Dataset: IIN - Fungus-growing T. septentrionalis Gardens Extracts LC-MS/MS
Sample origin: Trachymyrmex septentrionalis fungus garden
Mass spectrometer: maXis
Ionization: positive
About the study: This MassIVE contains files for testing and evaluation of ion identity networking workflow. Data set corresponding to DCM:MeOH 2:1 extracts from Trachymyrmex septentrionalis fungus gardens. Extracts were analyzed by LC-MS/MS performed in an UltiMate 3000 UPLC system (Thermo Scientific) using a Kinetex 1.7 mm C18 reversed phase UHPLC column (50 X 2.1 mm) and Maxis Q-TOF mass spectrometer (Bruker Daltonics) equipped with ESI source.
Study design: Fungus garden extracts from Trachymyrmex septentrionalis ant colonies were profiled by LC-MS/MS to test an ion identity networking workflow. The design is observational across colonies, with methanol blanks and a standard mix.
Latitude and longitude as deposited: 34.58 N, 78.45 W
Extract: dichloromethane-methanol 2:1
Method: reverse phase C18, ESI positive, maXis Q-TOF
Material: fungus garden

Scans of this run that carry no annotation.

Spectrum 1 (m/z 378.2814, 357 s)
(99.099,77)
(100.110,248)
(125.991,61)
(135.079,999)
(136.084,166)
(150.098,63)
(172.857,50)
(196.030,74)
(268.980,78)
(271.201,79)
(289.948,60)
(295.190,56)
(358.158,84)
(376.243,91)

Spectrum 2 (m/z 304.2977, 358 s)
(122.093,76)
(137.077,67)
(152.107,85)
(161.136,79)
(167.086,84)
(169.053,79)
(173.100,87)
(177.990,65)
(212.235,999)
(213.239,254)
(220.167,135)
(230.861,103)
(302.244,165)
(304.296,968)

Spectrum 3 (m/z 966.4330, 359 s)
(261.157,156)
(263.132,183)
(274.905,207)
(300.813,146)
(342.130,209)
(349.204,152)
(357.999,146)
(377.243,181)
(409.496,167)
(676.428,181)
(701.016,148)
(846.408,150)
(860.314,179)
(966.437,999)

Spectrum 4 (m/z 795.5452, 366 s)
(154.944,90)
(156.882,55)
(177.107,72)
(197.114,57)
(243.146,57)
(247.136,62)
(365.164,57)
(400.702,68)
(520.007,71)
(560.053,58)
(566.960,61)
(594.214,82)
(694.073,84)
(795.543,999)

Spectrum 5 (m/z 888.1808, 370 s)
(267.156,999)
(268.155,209)
(274.972,98)
(335.195,114)
(336.202,123)
(534.083,123)
(566.283,98)
(609.035,98)
(613.055,93)
(644.016,729)
(645.017,119)
(688.007,112)
(749.371,99)
(800.244,123)

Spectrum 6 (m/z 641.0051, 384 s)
(190.149,197)
(237.064,172)
(330.226,195)
(355.270,169)
(398.224,141)
(445.782,253)
(463.764,204)
(530.961,160)
(539.534,195)
(574.781,158)
(592.457,165)
(602.020,999)
(602.115,216)
(615.211,223)

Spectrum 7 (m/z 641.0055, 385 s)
(120.983,323)
(136.922,399)
(159.118,484)
(221.147,358)
(255.224,504)
(266.988,338)
(350.049,368)
(365.135,454)
(373.272,389)
(429.419,353)
(497.906,343)
(602.025,999)
(622.016,328)
(641.005,726)

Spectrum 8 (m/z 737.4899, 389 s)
(101.056,84)
(105.066,72)
(195.116,97)
(268.118,147)
(317.112,81)
(319.222,81)
(359.210,117)
(380.239,999)
(381.240,74)
(398.856,70)
(431.179,77)
(439.014,103)
(468.835,78)
(621.719,63)

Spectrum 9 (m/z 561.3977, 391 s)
(151.051,89)
(162.067,81)
(163.041,87)
(237.037,89)
(275.026,117)
(317.108,116)
(329.252,94)
(343.098,90)
(344.762,82)
(415.126,76)
(464.175,98)
(557.389,79)
(559.427,111)
(561.399,999)

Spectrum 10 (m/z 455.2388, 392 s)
(182.080,70)
(208.857,52)
(210.070,84)
(227.149,85)
(283.133,40)
(296.196,43)
(299.167,44)
(302.953,55)
(331.203,44)
(377.199,68)
(382.226,56)
(393.106,52)
(396.169,38)
(455.238,999)

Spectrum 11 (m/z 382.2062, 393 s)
(133.064,144)
(155.012,152)
(156.043,139)
(156.069,112)
(177.166,164)
(191.142,999)
(192.143,260)
(194.984,105)
(207.943,162)
(249.037,112)
(267.936,145)
(313.207,157)
(339.129,90)
(345.273,134)

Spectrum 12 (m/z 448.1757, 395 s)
(150.090,112)
(166.054,88)
(179.126,162)
(213.057,101)
(232.018,158)
(237.124,153)
(302.916,127)
(321.179,102)
(341.226,88)
(349.181,110)
(389.233,81)
(404.179,999)
(445.310,153)
(448.177,523)

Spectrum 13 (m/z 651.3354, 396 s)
(115.083,145)
(121.091,91)
(151.071,57)
(217.048,65)
(285.236,62)
(352.292,131)
(369.312,120)
(448.181,109)
(449.752,72)
(510.989,57)
(543.188,83)
(611.341,60)
(633.566,57)
(651.344,999)

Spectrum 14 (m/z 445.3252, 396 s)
(131.035,114)
(155.015,359)
(157.009,136)
(169.093,101)
(233.172,143)
(265.105,115)
(272.061,176)
(272.155,97)
(285.186,111)
(334.119,111)
(383.204,173)
(384.258,92)
(404.184,999)
(443.327,106)

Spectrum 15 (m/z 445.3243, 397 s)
(97.060,132)
(101.039,99)
(101.989,118)
(155.014,383)
(170.086,89)
(212.069,86)
(230.112,112)
(260.163,83)
(260.985,129)
(272.056,316)
(331.156,124)
(345.106,113)
(382.202,117)
(404.183,999)

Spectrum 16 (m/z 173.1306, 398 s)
(103.053,139)
(115.048,78)
(116.052,163)
(129.067,71)
(131.082,999)
(131.105,166)
(132.060,91)
(132.087,166)
(133.060,52)
(143.043,110)
(143.085,183)
(173.128,139)

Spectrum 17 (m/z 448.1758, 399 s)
(109.096,84)
(135.077,75)
(173.131,893)
(174.131,73)
(179.179,53)
(185.128,142)
(191.140,82)
(215.085,51)
(239.114,67)
(256.210,54)
(265.190,71)
(341.172,57)
(404.182,340)
(448.174,999)

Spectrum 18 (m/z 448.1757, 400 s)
(159.119,197)
(162.040,147)
(173.041,160)
(173.132,435)
(191.140,395)
(241.196,229)
(255.213,138)
(306.181,153)
(313.157,140)
(379.188,137)
(394.207,163)
(404.190,999)
(405.187,280)
(448.178,904)

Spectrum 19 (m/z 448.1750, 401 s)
(140.065,141)
(173.131,214)
(181.114,124)
(256.210,188)
(279.111,172)
(295.100,128)
(306.683,174)
(313.120,135)
(355.150,122)
(359.146,126)
(404.189,230)
(405.194,115)
(428.299,148)
(448.176,999)

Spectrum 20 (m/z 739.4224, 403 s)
(189.051,46)
(310.745,34)
(315.166,43)
(315.192,35)
(363.954,59)
(391.178,33)
(399.255,37)
(416.318,36)
(493.271,42)
(573.161,39)
(623.369,32)
(735.925,36)
(737.520,66)
(739.420,999)

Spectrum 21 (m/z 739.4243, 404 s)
(133.087,117)
(135.078,133)
(146.085,107)
(177.119,148)
(351.226,121)
(393.173,98)
(405.268,151)
(407.154,101)
(521.272,96)
(557.318,103)
(735.455,171)
(735.512,100)
(736.448,163)
(739.422,999)

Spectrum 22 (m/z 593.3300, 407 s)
(104.924,32)
(133.088,30)
(163.145,40)
(283.257,45)
(290.934,40)
(425.163,32)
(425.196,28)
(447.203,32)
(462.990,31)
(514.315,36)
(539.008,42)
(553.385,32)
(568.301,33)
(593.330,999)

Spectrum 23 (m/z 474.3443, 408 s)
(101.084,289)
(108.085,219)
(117.091,179)
(133.067,184)
(135.076,251)
(137.128,175)
(179.106,200)
(191.067,405)
(218.190,184)
(220.883,196)
(295.163,198)
(307.102,172)
(346.113,177)
(474.349,999)

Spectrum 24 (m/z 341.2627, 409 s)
(135.077,44)
(144.080,58)
(167.989,48)
(168.061,56)
(191.107,44)
(191.143,999)
(192.145,238)
(230.104,55)
(251.904,40)
(255.210,38)
(256.251,65)
(325.216,111)
(327.221,42)
(341.266,413)

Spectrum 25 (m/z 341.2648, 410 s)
(167.983,48)
(190.097,33)
(191.141,999)
(192.140,39)
(193.146,103)
(197.087,37)
(200.956,38)
(256.186,46)
(272.204,52)
(277.255,47)
(325.207,67)
(326.219,64)
(331.215,44)
(341.263,205)

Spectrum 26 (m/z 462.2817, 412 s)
(119.085,148)
(137.131,135)
(163.111,123)
(181.120,683)
(208.132,278)
(209.141,175)
(212.056,195)
(216.106,194)
(290.137,307)
(291.023,127)
(350.158,133)
(402.262,187)
(434.269,127)
(462.278,999)

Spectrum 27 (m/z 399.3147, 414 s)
(115.957,189)
(136.078,103)
(165.088,118)
(169.957,79)
(254.923,91)
(265.163,87)
(285.185,96)
(311.938,78)
(331.951,82)
(349.992,119)
(358.169,96)
(359.186,78)
(377.195,86)
(399.311,999)

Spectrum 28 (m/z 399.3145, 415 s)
(115.954,324)
(116.968,355)
(133.970,662)
(159.972,351)
(195.030,590)
(269.924,431)
(287.970,359)
(307.114,511)
(309.976,329)
(357.147,901)
(374.187,342)
(375.170,999)
(377.202,373)
(379.315,471)

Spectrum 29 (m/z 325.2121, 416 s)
(111.045,438)
(182.008,187)
(184.207,529)
(186.218,999)
(187.221,550)
(189.157,278)
(202.974,427)
(233.074,187)
(248.873,411)
(280.222,369)
(284.151,529)
(308.200,374)

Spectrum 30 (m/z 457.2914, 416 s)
(133.095,97)
(165.087,123)
(179.101,126)
(206.118,106)
(224.122,79)
(326.159,116)
(333.162,80)
(341.174,74)
(348.138,90)
(349.161,74)
(363.121,74)
(385.813,59)
(395.035,95)
(457.297,999)

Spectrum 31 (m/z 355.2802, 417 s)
(95.963,69)
(99.060,235)
(127.091,90)
(133.059,67)
(142.154,82)
(163.156,75)
(165.096,100)
(168.971,91)
(175.106,85)
(182.112,78)
(205.190,76)
(217.073,68)
(331.296,78)
(355.281,999)

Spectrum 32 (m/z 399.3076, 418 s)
(115.956,144)
(133.967,90)
(233.004,40)
(277.110,40)
(309.956,51)
(331.951,57)
(337.141,47)
(341.175,84)
(357.154,60)
(358.151,42)
(359.187,66)
(375.151,43)
(397.238,35)
(399.308,999)

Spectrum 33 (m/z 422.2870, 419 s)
(121.091,74)
(125.064,79)
(137.130,75)
(163.113,97)
(181.125,69)
(195.104,94)
(204.137,88)
(209.109,176)
(250.142,999)
(251.137,112)
(252.134,71)
(341.180,104)
(342.186,79)
(422.290,123)

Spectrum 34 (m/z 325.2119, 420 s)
(99.063,189)
(133.096,344)
(178.093,110)
(186.221,374)
(188.143,104)
(214.079,147)
(225.163,65)
(226.838,87)
(237.158,187)
(299.131,114)
(300.129,118)
(310.155,163)
(323.299,108)
(325.210,999)

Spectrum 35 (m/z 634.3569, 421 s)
(133.099,285)
(216.175,170)
(242.148,237)
(260.168,168)
(278.171,240)
(279.143,176)
(279.175,300)
(321.193,186)
(338.201,170)
(365.120,159)
(388.174,162)
(515.292,154)
(574.336,611)
(634.363,999)

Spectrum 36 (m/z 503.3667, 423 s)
(99.080,183)
(101.056,142)
(101.095,159)
(107.044,169)
(108.086,164)
(111.076,296)
(117.087,404)
(125.115,211)
(133.099,999)
(149.098,204)
(150.097,243)
(153.089,430)
(189.108,269)
(291.215,187)

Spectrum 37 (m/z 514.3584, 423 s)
(97.064,196)
(99.079,222)
(117.090,475)
(186.125,172)
(208.967,168)
(313.217,271)
(331.212,271)
(371.207,196)
(389.248,999)
(390.248,243)
(429.283,213)
(447.296,807)
(505.340,413)
(506.343,420)

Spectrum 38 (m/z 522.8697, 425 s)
(132.078,235)
(151.117,298)
(158.960,238)
(175.142,272)
(177.128,507)
(234.171,229)
(255.152,260)
(269.177,269)
(319.130,229)
(331.203,573)
(389.248,999)
(447.291,335)
(505.348,252)
(520.271,309)

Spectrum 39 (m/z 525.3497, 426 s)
(115.075,34)
(117.087,26)
(147.118,37)
(183.000,33)
(213.158,30)
(234.168,32)
(255.161,37)
(278.244,27)
(313.188,30)
(367.165,36)
(389.249,66)
(447.291,48)
(503.343,25)
(525.349,999)

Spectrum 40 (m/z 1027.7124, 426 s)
(176.134,49)
(233.169,56)
(359.183,59)
(452.025,44)
(519.276,45)
(538.873,51)
(570.043,40)
(679.400,47)
(723.397,56)
(737.465,48)
(969.503,52)
(1024.478,44)
(1025.665,52)
(1027.713,999)

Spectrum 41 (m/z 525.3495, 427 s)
(99.078,115)
(137.127,84)
(153.087,83)
(225.108,101)
(235.129,86)
(251.125,101)
(297.237,68)
(325.206,81)
(430.260,70)
(447.295,132)
(465.286,72)
(505.369,68)
(523.325,159)
(525.349,999)

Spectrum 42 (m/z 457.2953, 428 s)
(134.097,125)
(137.018,118)
(137.067,168)
(143.069,115)
(148.021,118)
(181.118,97)
(191.143,104)
(290.055,101)
(342.178,118)
(345.175,105)
(360.191,151)
(397.282,82)
(437.257,165)
(457.294,999)

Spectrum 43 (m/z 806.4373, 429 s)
(104.051,451)
(109.103,375)
(118.073,443)
(155.074,523)
(171.083,405)
(179.104,379)
(313.205,527)
(349.228,498)
(373.224,443)
(391.224,363)
(407.291,392)
(736.252,502)
(746.414,999)
(747.409,498)

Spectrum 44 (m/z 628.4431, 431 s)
(325.152,40)
(325.214,999)
(326.214,304)
(327.227,143)
(328.229,36)
(343.223,32)

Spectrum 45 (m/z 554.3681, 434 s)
(153.015,107)
(203.113,136)
(206.196,93)
(246.134,118)
(311.292,105)
(355.667,132)
(377.216,95)
(388.241,90)
(390.251,105)
(447.269,107)
(491.305,142)
(495.121,95)
(495.290,112)
(554.369,999)

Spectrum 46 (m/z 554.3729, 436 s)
(117.089,17)
(268.915,15)
(331.203,16)
(340.325,25)
(363.176,17)
(371.231,27)
(387.232,21)
(389.251,22)
(390.260,16)
(429.283,20)
(486.703,18)
(497.286,16)
(505.323,21)
(554.371,999)

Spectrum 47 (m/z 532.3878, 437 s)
(99.081,358)
(101.097,186)
(115.070,228)
(117.091,547)
(133.083,123)
(157.119,564)
(169.050,124)
(175.130,999)
(239.008,154)
(253.048,142)
(255.208,196)
(291.225,140)
(309.222,158)
(438.942,135)

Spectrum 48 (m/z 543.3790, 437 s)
(117.091,726)
(118.092,458)
(175.133,510)
(233.172,343)
(255.155,565)
(313.196,370)
(331.208,635)
(332.223,292)
(389.252,945)
(447.295,999)
(503.318,390)
(504.316,347)
(505.337,748)
(506.336,411)

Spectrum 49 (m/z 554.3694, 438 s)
(175.132,20)
(203.116,21)
(313.204,22)
(340.322,90)
(390.259,38)
(393.224,24)
(445.287,25)
(447.294,35)
(459.896,22)
(497.287,89)
(498.279,22)
(505.336,27)
(551.355,25)
(554.373,999)

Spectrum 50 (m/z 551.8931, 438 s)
(117.089,460)
(157.122,274)
(205.116,237)
(282.160,248)
(331.197,317)
(340.320,999)
(389.249,591)
(429.280,311)
(447.294,594)
(448.279,257)
(469.819,285)
(491.222,274)
(495.279,257)
(549.342,377)

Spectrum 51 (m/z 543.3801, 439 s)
(119.100,171)
(137.100,151)
(157.119,273)
(175.127,262)
(313.193,255)
(331.206,391)
(367.264,145)
(371.230,181)
(389.248,999)
(429.280,157)
(447.291,490)
(503.316,173)
(505.324,236)
(507.341,162)

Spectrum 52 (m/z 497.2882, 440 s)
(115.055,56)
(136.072,71)
(139.005,72)
(140.960,47)
(167.071,144)
(185.084,79)
(239.059,51)
(243.098,78)
(293.164,47)
(323.146,40)
(383.158,40)
(436.272,44)
(495.299,102)
(497.282,999)

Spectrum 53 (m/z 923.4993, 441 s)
(129.057,13)
(145.102,9)
(147.081,11)
(211.130,9)
(281.956,9)
(311.155,13)
(446.247,20)
(467.254,11)
(555.239,9)
(575.527,16)
(578.266,10)
(644.003,18)
(715.335,9)
(923.503,999)

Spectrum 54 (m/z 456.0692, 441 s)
(136.020,151)
(140.052,133)
(148.018,185)
(179.991,334)
(182.006,169)
(191.991,331)
(207.003,789)
(208.006,118)
(255.093,126)
(256.098,108)
(257.106,109)
(272.049,93)
(289.082,999)
(290.087,206)

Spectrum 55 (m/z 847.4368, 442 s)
(133.097,25)
(165.075,50)
(311.318,41)
(412.111,27)
(460.099,40)
(515.291,30)
(561.108,26)
(568.973,28)
(616.828,27)
(667.298,31)
(744.970,35)
(810.479,39)
(845.391,28)
(847.436,999)

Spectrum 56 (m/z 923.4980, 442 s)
(121.060,83)
(194.088,124)
(281.908,96)
(315.137,97)
(349.001,195)
(463.205,100)
(523.470,88)
(575.489,85)
(677.328,85)
(840.856,88)
(920.461,95)
(920.589,88)
(921.516,155)
(923.503,999)

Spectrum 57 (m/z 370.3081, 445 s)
(144.174,74)
(172.027,106)
(175.079,67)
(185.133,104)
(187.072,134)
(187.149,103)
(199.979,68)
(223.161,83)
(254.281,85)
(299.189,120)
(311.318,77)
(313.951,85)
(330.318,81)
(370.311,999)

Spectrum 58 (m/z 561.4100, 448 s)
(99.076,200)
(105.072,419)
(115.076,389)
(117.088,637)
(133.090,195)
(157.120,845)
(175.132,450)
(239.145,999)
(240.138,505)
(343.205,543)
(344.208,360)
(367.265,248)
(450.141,195)
(559.379,420)

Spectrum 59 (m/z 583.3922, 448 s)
(219.171,19)
(220.991,17)
(233.170,23)
(295.057,21)
(366.143,21)
(389.250,32)
(447.300,42)
(505.332,32)
(506.327,22)
(558.012,29)
(563.366,18)
(564.508,16)
(581.394,17)
(583.391,999)

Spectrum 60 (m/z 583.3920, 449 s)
(211.102,20)
(291.216,14)
(313.192,17)
(331.212,34)
(334.137,14)
(389.251,23)
(390.231,18)
(447.299,38)
(448.306,20)
(505.335,32)
(506.345,18)
(558.007,19)
(563.371,37)
(583.394,999)

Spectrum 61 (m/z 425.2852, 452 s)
(110.106,187)
(155.066,272)
(163.109,118)
(165.082,106)
(166.083,126)
(253.149,113)
(316.127,126)
(319.167,106)
(339.155,111)
(343.199,190)
(382.308,332)
(406.302,150)
(423.269,218)
(425.283,999)

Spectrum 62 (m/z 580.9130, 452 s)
(107.967,546)
(117.091,630)
(143.068,432)
(157.101,739)
(175.128,614)
(215.152,603)
(249.185,500)
(259.161,536)
(278.156,702)
(389.247,999)
(559.147,437)
(565.369,453)
(577.371,473)
(578.377,578)

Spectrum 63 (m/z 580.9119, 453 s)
(102.068,999)
(115.074,732)
(117.094,770)
(166.088,623)
(215.126,516)
(239.214,503)
(266.137,579)
(293.241,706)
(294.140,522)
(309.269,516)
(313.215,560)
(323.161,509)
(371.233,484)
(389.248,687)

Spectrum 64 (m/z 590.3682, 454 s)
(207.136,110)
(223.100,167)
(229.142,89)
(234.149,132)
(263.142,96)
(279.170,87)
(280.153,312)
(325.229,97)
(379.222,86)
(474.288,82)
(478.238,104)
(530.349,356)
(531.354,92)
(590.372,999)

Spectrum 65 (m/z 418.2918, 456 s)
(107.078,107)
(109.083,105)
(123.076,133)
(137.125,110)
(143.086,157)
(149.044,100)
(169.042,84)
(211.104,113)
(211.133,105)
(217.071,98)
(304.150,180)
(307.170,262)
(308.180,84)
(418.289,999)

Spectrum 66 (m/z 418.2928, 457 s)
(105.088,85)
(153.052,119)
(155.012,82)
(183.068,86)
(184.885,137)
(207.104,82)
(215.087,78)
(229.147,81)
(290.127,119)
(304.149,109)
(306.163,121)
(364.077,174)
(416.290,96)
(418.295,999)

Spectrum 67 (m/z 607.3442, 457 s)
(242.102,54)
(242.154,53)
(252.128,66)
(298.170,54)
(323.869,83)
(389.242,53)
(435.194,92)
(447.295,73)
(473.303,53)
(548.362,102)
(558.210,53)
(591.271,53)
(604.395,107)
(607.345,999)

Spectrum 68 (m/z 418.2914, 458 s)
(105.066,44)
(110.102,40)
(148.075,79)
(166.980,43)
(190.133,33)
(197.095,48)
(221.054,38)
(245.091,30)
(260.020,50)
(286.037,37)
(306.167,179)
(342.089,34)
(364.075,102)
(418.293,999)

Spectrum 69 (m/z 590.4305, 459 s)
(108.081,236)
(115.075,165)
(117.088,309)
(262.146,501)
(280.151,578)
(281.147,159)
(336.222,174)
(359.204,200)
(418.220,603)
(418.292,218)
(470.333,269)
(530.343,999)
(531.350,404)
(588.348,204)

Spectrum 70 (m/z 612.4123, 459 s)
(173.079,23)
(182.080,25)
(233.177,23)
(273.168,26)
(340.243,22)
(387.076,22)
(389.242,21)
(427.007,24)
(447.280,34)
(447.325,25)
(450.233,27)
(470.348,30)
(563.356,31)
(612.410,999)

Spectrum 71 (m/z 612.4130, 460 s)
(117.088,52)
(191.146,28)
(233.173,34)
(283.259,28)
(313.198,34)
(314.198,26)
(389.260,50)
(420.376,30)
(447.296,63)
(549.364,23)
(553.284,24)
(561.354,39)
(563.379,69)
(612.413,999)

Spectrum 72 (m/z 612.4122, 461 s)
(159.139,15)
(175.131,24)
(264.188,21)
(283.268,34)
(371.241,18)
(389.243,31)
(447.295,41)
(505.266,15)
(505.334,14)
(510.547,15)
(521.329,18)
(563.373,26)
(609.360,25)
(612.412,999)

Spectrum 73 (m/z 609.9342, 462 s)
(117.091,823)
(291.217,364)
(309.226,319)
(313.198,364)
(331.205,489)
(360.748,416)
(371.245,525)
(389.250,607)
(447.293,735)
(505.330,999)
(506.338,383)
(562.353,419)
(607.337,835)
(608.370,395)

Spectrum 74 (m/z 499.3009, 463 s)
(131.083,18)
(148.111,20)
(149.091,24)
(158.056,28)
(165.050,27)
(170.177,18)
(208.133,19)
(211.071,21)
(217.094,21)
(330.167,37)
(335.217,175)
(336.225,72)
(484.465,20)
(499.302,999)

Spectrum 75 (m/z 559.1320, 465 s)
(144.080,84)
(165.111,85)
(225.045,112)
(239.141,331)
(241.150,89)
(286.008,99)
(299.049,89)
(301.050,109)
(317.089,91)
(356.074,132)
(357.065,189)
(497.368,87)
(503.288,82)
(559.133,999)

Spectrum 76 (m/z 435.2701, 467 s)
(161.097,138)
(161.131,69)
(268.080,94)
(323.151,99)
(324.153,112)
(339.804,72)
(372.215,59)
(379.219,81)
(399.267,66)
(419.250,87)
(430.983,42)
(432.013,68)
(432.353,99)
(435.273,999)

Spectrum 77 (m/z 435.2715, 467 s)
(151.124,116)
(167.990,122)
(182.122,97)
(193.012,110)
(207.170,98)
(233.906,113)
(267.082,132)
(275.241,105)
(303.207,91)
(321.214,86)
(324.142,130)
(335.212,79)
(362.134,75)
(435.265,999)

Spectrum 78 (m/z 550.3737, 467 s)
(190.119,294)
(217.119,999)
(235.132,641)
(245.118,260)
(258.147,553)
(259.147,229)
(276.158,789)
(305.158,185)
(322.163,226)
(336.178,293)
(378.220,423)
(379.228,246)
(438.248,275)
(493.992,185)

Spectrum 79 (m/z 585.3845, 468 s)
(189.166,119)
(203.168,186)
(205.156,113)
(227.132,123)
(259.169,130)
(271.174,136)
(309.123,145)
(421.259,999)
(455.997,115)
(473.263,176)
(558.021,320)
(559.022,130)
(560.027,110)
(585.392,373)

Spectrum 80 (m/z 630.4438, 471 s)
(117.091,815)
(186.123,282)
(233.169,531)
(313.197,328)
(331.208,287)
(371.231,540)
(389.246,919)
(390.243,303)
(447.282,878)
(448.292,279)
(505.321,999)
(506.329,561)
(563.376,529)
(621.414,494)

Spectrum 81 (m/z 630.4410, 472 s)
(117.089,595)
(175.133,430)
(215.163,238)
(331.206,291)
(371.240,240)
(389.250,999)
(429.277,238)
(445.272,211)
(447.292,969)
(487.326,197)
(503.320,235)
(505.329,961)
(562.362,227)
(563.369,464)

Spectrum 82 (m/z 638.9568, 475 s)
(117.088,489)
(175.128,301)
(233.176,539)
(298.110,301)
(302.211,285)
(331.214,413)
(371.238,357)
(429.282,360)
(447.291,492)
(505.329,999)
(525.268,420)
(563.399,354)
(636.418,457)
(637.440,573)

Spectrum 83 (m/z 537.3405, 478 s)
(190.123,175)
(208.122,179)
(213.078,140)
(214.076,145)
(218.114,174)
(236.126,676)
(254.134,256)
(268.160,136)
(278.142,223)
(282.278,169)
(366.260,238)
(535.331,200)
(535.374,176)
(537.343,999)

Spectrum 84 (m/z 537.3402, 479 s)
(163.070,170)
(165.051,198)
(191.101,253)
(194.058,167)
(209.076,170)
(210.227,170)
(213.073,555)
(236.130,611)
(255.136,179)
(296.157,218)
(426.230,211)
(477.310,302)
(535.330,167)
(537.342,999)

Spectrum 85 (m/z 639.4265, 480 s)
(129.061,66)
(193.104,64)
(203.142,82)
(219.172,999)
(220.180,222)
(275.141,86)
(292.132,65)
(394.192,62)
(421.256,81)
(476.244,64)
(527.296,169)
(583.374,105)
(637.353,91)
(639.426,289)

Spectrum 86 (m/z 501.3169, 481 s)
(137.128,38)
(151.081,37)
(169.081,33)
(171.060,31)
(187.111,38)
(229.090,25)
(237.045,29)
(339.228,120)
(340.235,40)
(458.743,26)
(499.315,33)
(499.356,26)
(499.693,37)
(501.315,999)

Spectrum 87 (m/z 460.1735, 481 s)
(105.067,114)
(165.125,72)
(208.084,80)
(209.127,290)
(215.138,85)
(222.098,147)
(222.120,119)
(236.108,108)
(237.125,999)
(238.125,95)
(293.191,262)
(294.189,89)
(356.110,554)
(357.120,172)

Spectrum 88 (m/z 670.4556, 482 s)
(137.071,36)
(175.140,37)
(331.208,31)
(352.290,35)
(369.301,30)
(447.292,47)
(505.337,30)
(563.353,33)
(563.390,27)
(622.022,83)
(623.016,30)
(667.560,39)
(667.611,42)
(670.458,999)

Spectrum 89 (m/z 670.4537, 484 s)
(137.069,19)
(175.129,17)
(215.143,18)
(256.115,17)
(351.300,41)
(389.250,37)
(447.291,30)
(505.332,31)
(507.334,17)
(575.509,22)
(622.045,39)
(623.030,31)
(667.580,17)
(670.451,999)

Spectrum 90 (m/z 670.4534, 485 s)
(115.084,50)
(117.088,34)
(175.129,47)
(233.173,41)
(291.215,26)
(390.254,26)
(447.290,21)
(505.332,38)
(563.390,22)
(621.408,21)
(622.032,30)
(622.412,22)
(667.561,39)
(670.453,999)

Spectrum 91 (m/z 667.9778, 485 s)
(115.073,407)
(159.074,301)
(186.122,307)
(331.222,301)
(333.290,482)
(351.298,870)
(352.281,459)
(369.305,999)
(389.243,382)
(447.301,357)
(505.328,310)
(621.410,320)
(622.023,451)
(665.588,492)
